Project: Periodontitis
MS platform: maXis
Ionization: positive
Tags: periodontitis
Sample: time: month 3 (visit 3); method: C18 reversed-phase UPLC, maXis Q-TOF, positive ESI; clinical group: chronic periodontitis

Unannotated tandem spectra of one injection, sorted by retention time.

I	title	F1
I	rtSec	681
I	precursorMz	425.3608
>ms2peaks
1) 223.920:4
2) 226.950:4
3) 240.917:7
4) 244.887:8
5) 288.921:4
6) 308.902:6
7) 309.910:4
8) 342.838:6
9) 360.850:10
10) 376.877:4
11) 425.360:100
END

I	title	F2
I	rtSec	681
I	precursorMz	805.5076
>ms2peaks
1) 167.979:8
2) 185.991:6
3) 283.014:5
4) 413.270:12
5) 468.244:5
6) 552.538:4
7) 694.459:4
8) 735.492:5
9) 737.516:100
10) 738.521:54
11) 739.528:14
12) 740.531:8
13) 803.520:5
14) 805.512:15
END

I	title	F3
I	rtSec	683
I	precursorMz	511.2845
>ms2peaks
1) 142.938:80
2) 160.944:6
3) 199.003:8
4) 256.296:6
5) 270.312:5
6) 382.832:16
7) 467.340:7
8) 508.583:100
9) 509.248:9
10) 509.316:8
11) 509.365:6
12) 509.584:58
13) 511.277:5
END

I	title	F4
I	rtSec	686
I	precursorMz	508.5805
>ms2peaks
1) 123.116:8
2) 142.938:33
3) 506.547:5
4) 508.581:100
END

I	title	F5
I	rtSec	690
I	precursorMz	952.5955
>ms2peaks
1) 280.049:5
2) 704.540:4
3) 726.518:5
4) 874.220:5
5) 884.604:100
6) 885.610:44
7) 885.748:5
8) 886.613:18
9) 887.610:6
10) 906.584:12
11) 907.601:4
12) 923.596:5
13) 949.674:5
14) 952.600:33
END

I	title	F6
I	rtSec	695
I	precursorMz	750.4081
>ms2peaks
1) 226.943:7
2) 300.263:7
3) 311.110:8
4) 463.317:7
5) 605.545:8
6) 606.558:10
7) 617.508:8
8) 693.352:12
9) 694.342:20
10) 709.380:100
11) 710.380:55
12) 711.380:43
13) 712.386:31
14) 713.385:8
END

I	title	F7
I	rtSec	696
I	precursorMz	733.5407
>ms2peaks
1) 124.936:40
2) 167.980:28
3) 184.073:32
4) 185.992:100
5) 408.225:37
6) 469.280:72
7) 483.294:28
8) 512.311:35
9) 544.749:36
10) 589.244:36
11) 731.488:26
END

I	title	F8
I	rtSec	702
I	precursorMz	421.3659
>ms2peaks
1) 158.965:5
2) 172.113:7
3) 222.903:8
4) 226.948:6
5) 240.916:24
6) 241.919:5
7) 244.887:6
8) 262.903:7
9) 308.902:5
10) 330.888:6
11) 342.830:4
12) 421.365:100
END

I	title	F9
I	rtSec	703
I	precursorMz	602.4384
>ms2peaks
1) 133.062:20
2) 161.061:18
3) 179.070:35
4) 207.067:51
5) 225.077:100
6) 226.076:20
7) 321.131:19
8) 433.258:83
9) 490.315:20
10) 493.277:28
11) 545.383:45
12) 546.390:19
13) 600.415:23
14) 602.444:58
END

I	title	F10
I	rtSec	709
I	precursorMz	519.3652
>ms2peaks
1) 270.316:5
2) 313.046:4
3) 322.863:3
4) 407.240:10
5) 408.227:3
6) 448.403:3
7) 514.721:4
8) 517.372:10
9) 517.490:3
10) 519.365:100
END

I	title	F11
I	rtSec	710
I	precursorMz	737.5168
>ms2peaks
1) 131.991:7
2) 167.978:18
3) 184.077:6
4) 185.991:19
5) 199.209:4
6) 469.274:11
7) 484.328:7
8) 511.278:10
9) 592.528:7
10) 696.109:6
11) 719.494:4
12) 734.483:4
13) 735.009:4
14) 737.515:100
END

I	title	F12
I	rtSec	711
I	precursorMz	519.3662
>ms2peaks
1) 295.110:3
2) 296.121:4
3) 322.868:3
4) 381.311:3
5) 390.849:3
6) 407.239:11
7) 408.241:4
8) 419.257:3
9) 517.372:12
10) 517.459:3
11) 519.364:100
END

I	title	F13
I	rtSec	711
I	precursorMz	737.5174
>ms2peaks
1) 185.990:26
2) 284.849:7
3) 441.789:6
4) 469.269:13
5) 483.297:8
6) 493.268:6
7) 511.290:16
8) 525.289:6
9) 560.795:6
10) 694.471:7
11) 733.505:7
12) 733.541:8
13) 734.494:9
14) 737.517:100
END

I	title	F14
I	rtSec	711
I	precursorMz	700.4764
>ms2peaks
1) 158.963:17
2) 184.074:10
3) 226.953:14
4) 274.143:12
5) 320.144:23
6) 430.908:16
7) 528.326:26
8) 529.326:11
9) 566.892:11
10) 588.354:12
11) 589.345:10
12) 640.451:15
13) 698.489:11
14) 700.478:100
END

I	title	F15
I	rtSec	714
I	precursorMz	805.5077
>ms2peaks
1) 185.993:13
2) 198.975:11
3) 226.950:17
4) 469.270:10
5) 494.796:9
6) 504.321:9
7) 511.273:9
8) 632.436:9
9) 671.452:10
10) 735.497:10
11) 737.518:100
12) 738.518:46
13) 739.545:14
14) 805.512:28
END

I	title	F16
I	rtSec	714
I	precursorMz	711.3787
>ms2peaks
1) 120.970:25
2) 164.011:33
3) 348.290:55
4) 349.280:26
5) 552.536:41
6) 572.509:25
7) 574.516:100
8) 575.525:35
9) 592.523:34
10) 672.493:69
11) 708.451:26
12) 708.512:22
13) 709.481:24
14) 709.532:25
END

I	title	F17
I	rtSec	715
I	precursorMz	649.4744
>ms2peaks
1) 142.936:12
2) 164.923:15
3) 330.882:11
4) 407.250:9
5) 421.266:15
6) 422.271:9
7) 422.830:12
8) 435.293:14
9) 508.506:26
10) 535.318:9
11) 562.441:37
12) 563.441:13
13) 647.447:22
14) 649.470:100
END

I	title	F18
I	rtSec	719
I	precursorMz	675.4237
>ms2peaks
1) 119.084:1
2) 125.001:1
3) 184.073:2
4) 226.950:2
5) 261.169:2
6) 370.315:2
7) 415.807:1
8) 419.188:2
9) 531.413:1
10) 541.358:2
11) 542.347:2
12) 577.796:1
13) 640.392:1
14) 675.422:100
END

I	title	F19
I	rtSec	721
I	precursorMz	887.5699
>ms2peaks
1) 226.957:10
2) 476.820:6
3) 494.562:5
4) 495.588:6
5) 508.579:5
6) 631.332:14
7) 632.337:6
8) 659.364:17
9) 660.361:9
10) 695.792:6
11) 726.536:5
12) 884.613:19
13) 885.632:5
14) 887.568:100
END

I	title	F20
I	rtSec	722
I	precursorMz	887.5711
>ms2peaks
1) 286.263:2
2) 365.104:2
3) 440.327:2
4) 494.565:4
5) 495.570:3
6) 631.325:18
7) 632.337:7
8) 659.364:9
9) 660.360:5
10) 661.378:2
11) 884.615:5
12) 885.586:2
13) 885.640:3
14) 887.569:100
END

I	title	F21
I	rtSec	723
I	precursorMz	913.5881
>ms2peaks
1) 249.164:7
2) 285.243:6
3) 494.548:9
4) 495.562:6
5) 523.339:8
6) 631.341:10
7) 632.345:8
8) 685.372:7
9) 722.546:9
10) 845.615:6
11) 909.616:11
12) 910.954:7
13) 911.724:6
14) 913.587:100
END

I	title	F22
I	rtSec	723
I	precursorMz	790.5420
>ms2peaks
1) 130.163:6
2) 171.833:6
3) 226.951:7
4) 279.089:13
5) 521.471:8
6) 694.775:6
7) 709.365:7
8) 722.549:100
9) 723.558:50
10) 724.562:25
11) 729.529:6
12) 732.275:6
13) 787.539:6
14) 790.539:9
END

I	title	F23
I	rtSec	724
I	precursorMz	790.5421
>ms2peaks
1) 207.105:4
2) 221.146:5
3) 228.072:5
4) 297.091:5
5) 319.224:4
6) 497.314:9
7) 722.553:100
8) 723.552:56
9) 724.562:11
10) 725.556:4
11) 744.527:6
12) 745.535:4
13) 787.541:6
14) 787.628:4
END

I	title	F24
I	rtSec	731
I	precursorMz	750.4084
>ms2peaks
1) 494.581:6
2) 599.400:8
3) 671.332:7
4) 693.342:5
5) 695.357:8
6) 709.312:6
7) 709.378:100
8) 710.384:60
9) 711.383:76
10) 712.380:22
11) 713.395:11
12) 747.504:7
13) 748.483:8
14) 748.561:18
END

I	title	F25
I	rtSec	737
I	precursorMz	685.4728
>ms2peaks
1) 120.006:11
2) 201.025:10
3) 273.172:14
4) 274.176:9
5) 369.269:13
6) 413.234:21
7) 540.428:13
8) 553.380:10
9) 601.491:13
10) 655.457:55
11) 656.463:23
12) 657.476:10
13) 683.441:13
14) 685.472:100
END

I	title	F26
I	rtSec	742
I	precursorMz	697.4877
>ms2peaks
1) 226.954:11
2) 264.268:12
3) 311.293:9
4) 326.305:13
5) 441.244:11
6) 469.276:20
7) 470.277:12
8) 497.303:11
9) 498.306:10
10) 552.535:17
11) 553.530:26
12) 554.539:13
13) 695.559:12
14) 697.483:100
END

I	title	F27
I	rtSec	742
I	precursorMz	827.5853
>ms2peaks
1) 226.950:7
2) 487.287:15
3) 494.573:6
4) 508.590:3
5) 515.288:4
6) 615.247:5
7) 697.468:5
8) 733.778:3
9) 772.534:4
10) 791.575:4
11) 808.284:5
12) 825.551:4
13) 827.582:100
END

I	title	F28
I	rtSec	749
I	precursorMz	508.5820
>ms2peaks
1) 250.251:6
2) 256.302:4
3) 264.273:5
4) 266.288:8
5) 270.316:6
6) 371.168:4
7) 381.304:4
8) 439.148:6
9) 471.098:4
10) 476.299:6
11) 492.480:6
12) 493.478:6
13) 505.294:6
14) 508.582:100
END

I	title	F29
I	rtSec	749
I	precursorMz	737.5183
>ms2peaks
1) 158.967:10
2) 167.980:8
3) 185.990:18
4) 226.953:18
5) 401.850:6
6) 511.288:11
7) 592.524:7
8) 665.454:6
9) 666.475:7
10) 694.371:7
11) 733.459:7
12) 733.510:7
13) 734.467:9
14) 737.519:100
END

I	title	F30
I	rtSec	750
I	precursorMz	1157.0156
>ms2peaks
1) 362.924:3
2) 469.923:4
3) 494.564:100
4) 494.722:4
5) 495.568:43
6) 496.574:5
7) 497.572:3
8) 520.472:4
9) 685.461:6
10) 722.543:3
11) 1157.013:15
END

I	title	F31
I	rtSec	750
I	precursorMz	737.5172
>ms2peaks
1) 124.939:11
2) 146.983:8
3) 158.963:8
4) 167.980:12
5) 185.993:34
6) 198.971:8
7) 226.960:8
8) 265.955:9
9) 483.289:7
10) 511.288:11
11) 577.516:6
12) 735.512:8
13) 735.566:7
14) 737.518:100
END

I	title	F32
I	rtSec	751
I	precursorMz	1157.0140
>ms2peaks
1) 430.924:2
2) 480.554:2
3) 491.461:3
4) 492.569:3
5) 494.566:100
6) 495.567:53
7) 496.568:4
8) 497.571:3
9) 498.576:3
10) 1157.007:14
END

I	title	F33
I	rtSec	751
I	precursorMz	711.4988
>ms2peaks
1) 120.965:17
2) 164.009:25
3) 249.219:18
4) 348.286:58
5) 446.811:13
6) 469.274:14
7) 572.501:23
8) 574.515:63
9) 575.526:13
10) 592.526:23
11) 672.498:17
12) 673.490:25
13) 709.480:17
14) 711.498:100
END

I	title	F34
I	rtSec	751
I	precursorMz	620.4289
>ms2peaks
1) 158.966:12
2) 216.918:5
3) 226.949:6
4) 352.909:6
5) 369.375:8
6) 420.872:5
7) 514.776:8
8) 617.526:6
9) 618.515:5
10) 620.426:100
END

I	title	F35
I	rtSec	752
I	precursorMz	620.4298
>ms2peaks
1) 158.963:11
2) 230.923:4
3) 240.917:6
4) 334.250:4
5) 340.359:5
6) 414.426:5
7) 420.896:7
8) 553.378:3
9) 617.459:8
10) 618.512:6
11) 620.433:100
END

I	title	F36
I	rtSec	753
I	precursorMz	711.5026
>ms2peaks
1) 164.012:17
2) 348.287:24
3) 467.268:12
4) 483.295:18
5) 494.560:14
6) 497.313:14
7) 572.502:17
8) 574.511:83
9) 575.520:23
10) 592.525:22
11) 593.536:16
12) 672.495:16
13) 673.498:20
14) 711.499:100
END

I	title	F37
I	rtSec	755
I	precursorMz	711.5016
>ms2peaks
1) 164.008:32
2) 184.072:18
3) 312.881:19
4) 348.286:43
5) 349.292:18
6) 483.292:19
7) 552.536:23
8) 574.516:100
9) 575.518:20
10) 578.505:20
11) 592.525:42
12) 672.494:44
13) 673.496:20
14) 711.497:76
END

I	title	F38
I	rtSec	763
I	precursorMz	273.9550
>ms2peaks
1) 140.917:26
2) 158.929:32
3) 176.939:19
4) 186.924:17
5) 187.934:8
6) 204.931:8
7) 208.932:7
8) 214.918:74
9) 215.920:9
10) 222.946:10
11) 232.929:100
12) 250.939:41
13) 251.189:8
14) 261.918:13
END

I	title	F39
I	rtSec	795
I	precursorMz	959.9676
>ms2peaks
1) 762.150:5
2) 959.968:100
END
